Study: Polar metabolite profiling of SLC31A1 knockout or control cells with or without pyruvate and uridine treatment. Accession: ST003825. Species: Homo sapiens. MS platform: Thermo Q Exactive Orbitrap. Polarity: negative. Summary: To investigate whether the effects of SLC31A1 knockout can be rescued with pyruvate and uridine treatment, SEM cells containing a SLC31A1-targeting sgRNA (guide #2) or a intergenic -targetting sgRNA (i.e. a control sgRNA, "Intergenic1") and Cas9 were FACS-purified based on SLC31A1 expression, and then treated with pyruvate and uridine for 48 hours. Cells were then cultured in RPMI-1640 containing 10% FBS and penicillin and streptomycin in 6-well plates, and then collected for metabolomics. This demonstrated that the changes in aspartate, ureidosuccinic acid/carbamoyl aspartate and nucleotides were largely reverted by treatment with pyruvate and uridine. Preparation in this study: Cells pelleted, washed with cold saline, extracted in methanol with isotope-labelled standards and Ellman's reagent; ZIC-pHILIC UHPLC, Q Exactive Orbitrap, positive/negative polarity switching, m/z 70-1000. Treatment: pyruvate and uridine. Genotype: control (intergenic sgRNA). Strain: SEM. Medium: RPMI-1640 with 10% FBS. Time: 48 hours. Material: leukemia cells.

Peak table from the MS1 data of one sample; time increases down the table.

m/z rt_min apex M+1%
384.051 7.05 5.9e5 27
273.073 7.05 4.2e5 -
245.039 7.05 3.0e5 -
431.095 7.05 2.8e5 -
349.078 7.05 2.4e5 -
255.062 7.05 2.4e5 -
359.062 7.05 2.3e5 -
201.088 7.05 2.3e5 -
200.056 7.05 2.2e5 -
183.078 7.05 1.9e5 -
140.035 7.05 1.7e5 -
146.025 7.05 1.5e5 -
485.078 7.05 1.4e5 -
431.065 7.05 1.4e5 -
276.073 7.05 1.3e5 -
292.011 7.05 1.3e5 -
563.107 7.05 1.3e5 -
141.067 7.05 1.1e5 -
465.069 7.05 1.0e5 -
329.052 7.05 9.3e4 -
423.079 7.05 8.1e4 -
347.044 7.05 7.0e4 -
408.047 7.05 6.9e4 -
305.052 7.07 5.6e5 -
245.030 7.07 3.5e5 -
389.091 7.07 1.7e5 -
493.064 7.07 1.6e5 -
423.058 7.07 1.3e5 -
503.049 7.07 1.1e5 -
85.029 7.08 1.2e6 -
217.035 7.08 7.4e5 -
215.020 7.08 5.1e5 -
241.020 7.08 5.0e5 -
322.004 7.08 4.6e5 -
150.002 7.08 4.0e5 -
193.035 7.08 3.6e5 -
193.024 7.08 3.1e5 -
136.040 7.08 2.7e5 -
167.005 7.08 2.6e5 -
166.015 7.08 2.2e5 -
197.031 7.08 1.9e5 -
205.035 7.08 1.8e5 -
183.988 7.08 1.6e5 -
139.005 7.08 1.3e5 -
191.039 7.08 1.2e5 -
232.006 7.08 1.2e5 -
296.476 7.08 1.1e5 -
228.051 7.08 9.4e4 -
285.025 7.08 7.3e4 -
433.062 7.10 1.1e5 -
230.010 7.10 9.5e5 -
201.041 7.10 9.0e5 -
397.042 7.10 3.0e5 -
200.998 7.10 2.5e5 -
234.034 7.10 2.1e5 27
73.029 7.10 1.6e5 -
152.035 7.10 1.3e5 -
123.015 7.10 1.2e5 -
463.083 7.10 8.5e4 -
153.947 7.10 6.9e4 -
343.067 7.12 1.5e5 -
144.030 7.13 2.3e5 -
125.007 7.13 1.4e5 -
212.002 7.13 1.3e5 -
179.056 7.13 1.1e5 -
232.051 7.13 1.0e5 -
244.007 7.13 8.7e4 -
129.056 7.13 8.4e4 -
249.026 7.13 8.3e4 -
233.047 7.15 5.0e5 4
261.039 7.15 9.8e4 -
345.064 7.15 9.1e4 -
120.070 7.15 5.4e5 -
172.033 7.15 5.2e5 -
219.051 7.15 4.6e5 -
199.025 7.15 3.3e5 -
159.030 7.15 3.0e5 -
182.995 7.15 2.9e5 -
125.024 7.15 2.7e5 -
143.035 7.15 2.5e5 -
271.046 7.15 2.3e5 -
155.035 7.15 2.2e5 -
74.025 7.15 1.9e5 -
114.020 7.15 1.8e5 -
213.041 7.15 1.8e5 -
294.994 7.15 1.6e5 -
231.014 7.15 1.5e5 -
96.009 7.15 1.4e5 -
216.015 7.15 1.4e5 -
381.033 7.15 1.0e5 -
399.057 7.15 9.7e4 -
371.062 7.15 9.5e4 -
390.049 7.15 8.9e4 -
346.087 7.15 7.8e4 -
283.045 7.15 7.6e4 -
344.979 7.15 7.1e4 -
455.095 7.15 7.0e4 -
475.070 7.17 9.6e4 -
287.058 7.18 4.4e5 25
242.028 7.18 3.9e5 22
183.030 7.18 3.5e5 -
351.012 7.18 3.4e5 30
228.997 7.18 2.5e5 -
108.004 7.18 2.1e5 -
248.078 7.18 2.1e5 -
221.030 7.18 2.0e5 -
143.108 7.18 1.6e5 -
188.025 7.18 1.6e5 -
109.029 7.18 1.1e5 -
105.048 7.18 1.0e5 -
244.055 7.18 1.0e5 -
227.202 7.18 8.3e4 -
274.481 7.18 7.3e4 -
487.094 7.20 3.3e5 25
469.084 7.20 1.9e5 -
530.120 7.20 1.5e5 -
286.061 7.20 9.6e4 -
293.052 7.20 1.4e6 -
127.004 7.20 9.3e5 -
153.019 7.20 7.5e5 -
189.021 7.20 6.4e5 -
113.024 7.20 6.2e5 -
304.037 7.20 5.7e5 -
460.078 7.20 4.2e5 -
187.098 7.20 1.9e5 -
458.903 7.20 1.6e5 -
153.990 7.20 1.5e5 -
151.061 7.20 1.5e5 -
382.982 7.20 1.4e5 -
170.046 7.20 1.3e5 -
127.040 7.20 1.2e5 -
241.035 7.20 1.2e5 -
112.012 7.20 1.0e5 -
545.113 7.20 9.7e4 -
573.092 7.20 9.5e4 -
151.994 7.20 9.5e4 -
245.078 7.20 9.3e4 -
269.030 7.20 7.7e4 -
221.067 7.20 7.5e4 -
586.993 7.22 6.0e5 -
350.976 7.22 5.3e5 18
276.987 7.22 4.0e5 -
275.980 7.22 2.6e5 -
409.044 7.22 2.2e5 -
273.977 7.22 2.2e5 -
303.975 7.22 2.1e5 -
261.980 7.22 1.4e5 -
398.958 7.22 1.3e5 -
253.002 7.22 9.8e4 -
416.947 7.22 9.7e4 -
588.991 7.22 8.7e4 -
321.985 7.22 7.4e4 -
130.015 7.23 1.2e6 -
229.987 7.23 9.6e5 -
243.051 7.23 9.1e5 -
218.035 7.23 7.9e5 -
141.019 7.23 7.8e5 -
259.046 7.23 7.4e5 -
453.089 7.23 6.1e5 24
345.083 7.23 2.8e5 -
107.024 7.23 2.6e5 -
790.942 7.23 1.8e5 -
228.013 7.23 1.5e5 -
137.024 7.23 1.5e5 -
231.990 7.23 9.4e4 -
261.073 7.25 1.5e5 -
145.051 7.25 1.0e5 -
260.054 7.25 1.0e5 -
202.044 7.25 8.3e4 -
322.981 7.25 8.0e4 -
123.015 7.25 7.9e4 -
84.009 7.25 7.6e4 -
301.068 7.27 2.1e5 9
426.081 7.27 8.2e4 -
180.067 7.28 1.3e6 12
157.123 7.28 2.6e5 -
105.015 7.28 2.1e5 -
225.041 7.28 1.4e5 -
104.991 7.28 1.4e5 -
189.091 7.28 1.1e5 -
261.080 7.28 8.4e4 -
190.094 7.30 1.4e6 -
106.023 7.30 1.1e6 -
531.116 7.30 5.3e5 -
164.989 7.30 3.9e5 -
297.047 7.30 2.5e5 -
214.036 7.30 2.3e5 -
199.991 7.30 1.5e5 -
197.995 7.30 1.3e5 -
279.036 7.30 1.2e5 -
376.078 7.32 1.9e5 -
259.977 7.33 6.1e5 -
105.023 7.33 2.1e5 -
198.986 7.33 1.2e5 -
105.048 7.33 1.0e5 -
230.990 7.33 8.9e4 -
182.094 7.33 8.8e4 -
231.990 7.33 8.8e4 -
264.070 7.33 8.7e4 -
495.100 7.33 8.5e4 -
